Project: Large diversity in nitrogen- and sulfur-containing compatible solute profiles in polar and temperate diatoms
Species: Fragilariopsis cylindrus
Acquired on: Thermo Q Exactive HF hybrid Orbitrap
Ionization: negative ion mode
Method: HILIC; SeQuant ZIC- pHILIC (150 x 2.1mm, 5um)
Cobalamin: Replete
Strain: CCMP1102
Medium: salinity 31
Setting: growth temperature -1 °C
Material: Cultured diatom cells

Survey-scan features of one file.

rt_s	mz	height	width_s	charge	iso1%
1091	161.083	1.6e5	19	-	-
1091	185.083	1.4e5	11	-	-
1091	172.051	1.1e5	13	-	-
1091	148.952	9.8e4	8	-	-
1092	140.046	2.9e5	15	-	-
1092	201.078	2.3e5	13	-	-
1092	134.071	2.1e5	11	-	-
1092	127.050	2.0e5	29	-	-
1092	179.057	1.9e5	19	-	-
1092	188.057	1.8e5	13	-	-
1092	158.046	1.7e5	16	-	-
1092	60.979	1.7e5	4	-	-
1092	176.083	1.5e5	11	-	-
1092	191.093	1.5e5	14	-	-
1092	151.051	1.5e5	11	-	-
1092	91.021	1.3e5	7	-	-
1092	61.003	3.8e5	10	-	-
1093	85.028	1.2e5	7	-	-
1094	123.901	1.3e5	13	-	-
1095	89.013	1.9e5	11	-	-
1095	78.958	9.9e4	14	-	-
1096	138.019	7.9e4	6	-	-
1097	129.018	1.0e5	14	-	-
1098	166.054	1.4e5	5	-	-
1098	271.094	9.5e4	12	-	-
1099	61.027	3.2e5	17	-	-
1099	260.181	2.1e5	21	-	-
1099	143.107	1.6e5	50	-	-
1102	171.012	1.3e5	25	-	-
1102	60.979	2.2e5	15	-	-
1102	174.067	1.3e5	16	-	-
1102	72.992	1.1e5	10	-	-
1103	61.027	3.4e5	11	-	-
1103	249.970	1.1e5	8	-	-
1104	127.050	1.3e5	7	-	-
1104	111.008	8.9e4	17	-	-
1105	61.017	2.7e5	18	-	-
1105	313.004	1.1e5	8	-	-
1105	164.082	1.1e5	16	-	-
1106	122.035	6.2e5	11	-	-
